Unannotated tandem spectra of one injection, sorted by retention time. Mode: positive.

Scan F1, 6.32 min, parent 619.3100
BIG PEAKS, above 30% of base peak: 619.310
MID-SIZE PEAKS, 5-30%: 99.044 228.985 239.084 319.232 335.218 499.360 617.355 617.387
SMALL PEAKS, below 5%: 441.252

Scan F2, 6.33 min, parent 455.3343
BIG PEAKS, above 30% of base peak: 455.334
MID-SIZE PEAKS, 5-30%: 101.057 159.117 159.992 220.099 263.231 313.169 355.268 381.091 418.186

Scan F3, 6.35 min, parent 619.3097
BIG PEAKS, above 30% of base peak: 619.308
MID-SIZE PEAKS, 5-30%: 319.223 499.361 500.370
SMALL PEAKS, below 5%: 165.090 204.969 265.100 295.217 308.135 414.297

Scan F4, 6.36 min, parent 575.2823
BIG PEAKS, above 30% of base peak: 575.286
MID-SIZE PEAKS, 5-30%: 199.127 206.163 260.176 472.350 495.322 495.391 512.393 520.808 538.822

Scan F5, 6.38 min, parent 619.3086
BIG PEAKS, above 30% of base peak: 619.308
MID-SIZE PEAKS, 5-30%: 274.951 319.224 323.254 431.257 499.360 507.491 555.423 617.389 617.805

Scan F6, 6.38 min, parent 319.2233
BIG PEAKS, above 30% of base peak: 319.223
MID-SIZE PEAKS, 5-30%: 161.130 181.132 210.096 214.186 265.259 284.285 285.289 291.081 301.204

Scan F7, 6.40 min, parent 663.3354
BIG PEAKS, above 30% of base peak: 663.337
MID-SIZE PEAKS, 5-30%: 133.088 177.125 505.260 543.384 544.403 561.392 563.407 661.409
SMALL PEAKS, below 5%: 216.093

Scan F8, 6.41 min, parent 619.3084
BIG PEAKS, above 30% of base peak: 319.224 617.426 619.311
MID-SIZE PEAKS, 5-30%: 177.127 281.194 291.233 320.232 499.360 539.354 540.409

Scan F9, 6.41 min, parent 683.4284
BIG PEAKS, above 30% of base peak: 605.425 683.435
MID-SIZE PEAKS, 5-30%: 321.211 331.172 371.160 385.163 387.231 539.284 597.331 681.437

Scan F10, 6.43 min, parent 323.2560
BIG PEAKS, above 30% of base peak: 98.986 321.241 323.254
MID-SIZE PEAKS, 5-30%: 137.059 139.102 164.150 214.198 284.264 303.185 307.262

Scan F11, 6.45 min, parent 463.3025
BIG PEAKS, above 30% of base peak: 463.304
MID-SIZE PEAKS, 5-30%: 127.078 199.097 304.139 320.881 337.164 377.201 385.294 388.718 450.508

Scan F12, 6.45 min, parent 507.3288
BIG PEAKS, above 30% of base peak: 507.329
MID-SIZE PEAKS, 5-30%: 394.278
SMALL PEAKS, below 5%: 128.082 151.155 165.090 177.124 381.182 401.312 421.221 461.270

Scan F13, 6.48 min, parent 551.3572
BIG PEAKS, above 30% of base peak: 551.353
MID-SIZE PEAKS, 5-30%: 105.070 127.150 185.077 223.170 267.291 283.198 376.722 487.020 549.317

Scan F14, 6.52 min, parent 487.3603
BIG PEAKS, above 30% of base peak: 487.357
MID-SIZE PEAKS, 5-30%: 85.102 107.084 157.086 190.041 272.181 343.250 363.182 444.336 485.334

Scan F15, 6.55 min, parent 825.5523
BIG PEAKS, above 30% of base peak: 825.552
MID-SIZE PEAKS, 5-30%: 103.077 255.132 259.152 346.241 409.217 667.426 719.417 821.614 822.571

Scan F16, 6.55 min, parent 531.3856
BIG PEAKS, above 30% of base peak: 529.354 531.389
MID-SIZE PEAKS, 5-30%: 107.088 131.071 223.057 307.223 309.191 377.244 378.242 498.496

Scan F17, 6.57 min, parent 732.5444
BIG PEAKS, above 30% of base peak: 133.086 732.547
MID-SIZE PEAKS, 5-30%: 103.079 117.090 183.067 257.253 267.141 371.100 695.382 715.521

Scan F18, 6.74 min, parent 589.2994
BIG PEAKS, above 30% of base peak: 589.299
MID-SIZE PEAKS, 5-30%: 105.073 105.099 106.075 185.072 327.201 425.330 448.303 469.348 587.360

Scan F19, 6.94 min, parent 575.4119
BIG PEAKS, above 30% of base peak: 575.413
SMALL PEAKS, below 5%: 193.053 195.098 203.157 251.187 274.086 279.227 305.181 340.206 573.360

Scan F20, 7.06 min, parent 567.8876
BIG PEAKS, above 30% of base peak: 99.119 133.084 175.094 199.121 285.284 289.168 453.017 461.275 559.373 567.891

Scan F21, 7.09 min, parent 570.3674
BIG PEAKS, above 30% of base peak: 95.011 177.112 240.126 370.329 461.774 543.909 563.823 567.364 567.894 570.368

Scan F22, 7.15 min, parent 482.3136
BIG PEAKS, above 30% of base peak: 482.317
MID-SIZE PEAKS, 5-30%: 177.113 188.091 207.099 265.159 373.703 377.215 437.234 466.274 479.314

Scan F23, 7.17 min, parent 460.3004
BIG PEAKS, above 30% of base peak: 351.204 457.350 458.358 460.305
MID-SIZE PEAKS, 5-30%: 141.174 177.150 183.099 189.097 298.211 458.271

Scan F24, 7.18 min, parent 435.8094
BIG PEAKS, above 30% of base peak: 89.060 133.088 141.165 177.114 197.223 255.234 327.208 329.184 427.300 427.806

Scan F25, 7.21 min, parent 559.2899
BIG PEAKS, above 30% of base peak: 559.290
MID-SIZE PEAKS, 5-30%: 440.338 479.388 479.418
SMALL PEAKS, below 5%: 193.080 239.080 439.347 479.333 480.396 509.269

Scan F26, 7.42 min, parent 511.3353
BIG PEAKS, above 30% of base peak: 511.337
MID-SIZE PEAKS, 5-30%: 133.087 188.105 239.154 276.153 500.343 501.345 508.859
SMALL PEAKS, below 5%: 289.171 500.849

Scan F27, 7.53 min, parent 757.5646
BIG PEAKS, above 30% of base peak: 133.085 177.111 299.299 353.210 757.565
MID-SIZE PEAKS, 5-30%: 112.123 117.093 184.072 327.195 343.318

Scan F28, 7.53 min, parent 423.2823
BIG PEAKS, above 30% of base peak: 115.113 117.092 175.132 233.181 423.281
MID-SIZE PEAKS, 5-30%: 117.114 243.184 291.222 377.224 405.351

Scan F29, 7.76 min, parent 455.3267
BIG PEAKS, above 30% of base peak: 115.112 117.091 173.153 175.132
MID-SIZE PEAKS, 5-30%: 81.031 101.095 115.073 214.154 231.197 233.174

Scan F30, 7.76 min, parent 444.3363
BIG PEAKS, above 30% of base peak: 115.113 117.091 175.133 233.172
MID-SIZE PEAKS, 5-30%: 87.042 101.097 117.113 173.153 174.155 349.249

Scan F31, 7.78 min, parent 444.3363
BIG PEAKS, above 30% of base peak: 117.091 175.132 233.173
MID-SIZE PEAKS, 5-30%: 101.096 115.108 118.096 135.099 173.152 291.212 309.225

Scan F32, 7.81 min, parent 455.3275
BIG PEAKS, above 30% of base peak: 115.111 117.090 173.154 175.133 233.177
MID-SIZE PEAKS, 5-30%: 81.033 101.094 231.195 347.272 429.277

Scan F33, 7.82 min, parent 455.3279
BIG PEAKS, above 30% of base peak: 115.111 117.092 173.154 175.133 233.177
MID-SIZE PEAKS, 5-30%: 81.031 116.117 174.156 185.128 231.194

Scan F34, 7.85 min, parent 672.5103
BIG PEAKS, above 30% of base peak: 670.449 672.510
MID-SIZE PEAKS, 5-30%: 187.087 200.069 303.199 437.382 613.812 669.177 670.899 670.955

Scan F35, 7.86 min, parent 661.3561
BIG PEAKS, above 30% of base peak: 661.356
MID-SIZE PEAKS, 5-30%: 165.123 283.114 327.118 462.334 542.294 542.412 543.420 545.350 657.937

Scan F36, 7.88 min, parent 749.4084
BIG PEAKS, above 30% of base peak: 749.412
MID-SIZE PEAKS, 5-30%: 243.116 315.216 361.275 507.352 629.452 647.477 670.537 726.502 730.436

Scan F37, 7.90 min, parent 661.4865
BIG PEAKS, above 30% of base peak: 661.486
MID-SIZE PEAKS, 5-30%: 541.410
SMALL PEAKS, below 5%: 101.095 175.128 233.170 235.217 274.165 302.207 361.266 641.505

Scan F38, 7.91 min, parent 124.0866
BIG PEAKS, above 30% of base peak: 123.094 124.086
MID-SIZE PEAKS, 5-30%: 124.112

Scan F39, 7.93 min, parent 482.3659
BIG PEAKS, above 30% of base peak: 115.111 117.092 173.154 175.133 233.176
MID-SIZE PEAKS, 5-30%: 81.032 174.154 231.196 349.262 387.268

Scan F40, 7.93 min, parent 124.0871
BIG PEAKS, above 30% of base peak: 124.088
MID-SIZE PEAKS, 5-30%: 123.098 124.037

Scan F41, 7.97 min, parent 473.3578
BIG PEAKS, above 30% of base peak: 115.112 117.091 173.153 175.132
MID-SIZE PEAKS, 5-30%: 115.075 118.093 176.138 233.176 234.175 291.216

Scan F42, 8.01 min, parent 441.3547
BIG PEAKS, above 30% of base peak: 441.356
MID-SIZE PEAKS, 5-30%: 109.060 170.997 184.882 363.338 425.343 429.233 438.237 438.512
SMALL PEAKS, below 5%: 393.985

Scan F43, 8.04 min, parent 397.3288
BIG PEAKS, above 30% of base peak: 397.327
MID-SIZE PEAKS, 5-30%: 92.100 119.088 296.288 299.278 364.393 375.301 379.277 382.398 382.429

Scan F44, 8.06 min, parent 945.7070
BIG PEAKS, above 30% of base peak: 115.113 173.153 174.157 175.129 231.195 233.175 249.202 291.214 945.706
MID-SIZE PEAKS, 5-30%: 943.994

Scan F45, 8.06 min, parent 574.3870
BIG PEAKS, above 30% of base peak: 574.387
MID-SIZE PEAKS, 5-30%: 117.092 135.115 197.117 215.158 233.171 272.177 331.251 392.910 486.334

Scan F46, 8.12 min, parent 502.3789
BIG PEAKS, above 30% of base peak: 117.092 175.133 233.170
MID-SIZE PEAKS, 5-30%: 115.112 135.103 173.153 176.137 181.126 291.212 499.401

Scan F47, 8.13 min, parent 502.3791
BIG PEAKS, above 30% of base peak: 115.112 117.092 173.154 175.132 233.174
MID-SIZE PEAKS, 5-30%: 101.098 116.116 118.093 135.102 291.218

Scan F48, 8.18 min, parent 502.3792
BIG PEAKS, above 30% of base peak: 115.112 117.091 173.153 175.132 233.174
MID-SIZE PEAKS, 5-30%: 101.097 115.075 234.177 291.215 349.259

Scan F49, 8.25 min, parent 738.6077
BIG PEAKS, above 30% of base peak: 145.123 738.609
MID-SIZE PEAKS, 5-30%: 131.103 289.238 290.236 292.172 361.290 382.943 433.352 721.590

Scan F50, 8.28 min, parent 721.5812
BIG PEAKS, above 30% of base peak: 145.120
MID-SIZE PEAKS, 5-30%: 144.947 145.157 146.127 147.106 289.233 328.748 342.210 561.366 718.478

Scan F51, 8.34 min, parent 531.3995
BIG PEAKS, above 30% of base peak: 115.112 117.091 173.153 175.133 233.174
MID-SIZE PEAKS, 5-30%: 101.095 115.074 176.136 291.220 349.255

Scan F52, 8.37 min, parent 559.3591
BIG PEAKS, above 30% of base peak: 115.111 117.090 173.152 209.031 247.049 481.227 559.362
MID-SIZE PEAKS, 5-30%: 231.196 233.176 557.449

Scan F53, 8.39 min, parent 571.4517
BIG PEAKS, above 30% of base peak: 571.451
MID-SIZE PEAKS, 5-30%: 87.057 115.109 116.115 117.091 173.153 251.059 251.790 560.361 561.872

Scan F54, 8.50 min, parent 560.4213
BIG PEAKS, above 30% of base peak: 115.112 117.092 173.154 175.134 233.175
MID-SIZE PEAKS, 5-30%: 101.096 115.076 118.095 176.136 291.216

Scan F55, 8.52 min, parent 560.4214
BIG PEAKS, above 30% of base peak: 115.113 117.092 173.154 175.134
MID-SIZE PEAKS, 5-30%: 99.081 101.096 115.075 174.156 233.176 291.217

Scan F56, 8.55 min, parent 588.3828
BIG PEAKS, above 30% of base peak: 115.111 173.151 189.008 209.033 247.044 249.062 251.054 291.215 423.193 588.378

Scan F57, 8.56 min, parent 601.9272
BIG PEAKS, above 30% of base peak: 115.113 173.154 249.208
MID-SIZE PEAKS, 5-30%: 118.097 127.074 233.172 272.207 486.331 521.326 589.894

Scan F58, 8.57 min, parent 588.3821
BIG PEAKS, above 30% of base peak: 115.113 117.089 159.142 173.155 175.131 231.196 247.043 249.065 309.209 588.384

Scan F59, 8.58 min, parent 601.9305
BIG PEAKS, above 30% of base peak: 81.031 115.115 118.082 173.152 175.132 233.180 589.367
MID-SIZE PEAKS, 5-30%: 301.218 464.122 543.385

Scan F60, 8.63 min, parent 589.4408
BIG PEAKS, above 30% of base peak: 115.113 117.091 173.152 175.133 233.174
MID-SIZE PEAKS, 5-30%: 101.097 115.075 176.136 231.197 291.214

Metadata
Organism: Homo sapiens
Mass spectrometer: maXis
Material: skin swab, armpit
Time: Week 8
Clinical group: healthy
Method: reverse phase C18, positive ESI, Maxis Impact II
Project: Lululemon clothes study
Tags: clothes, beauty
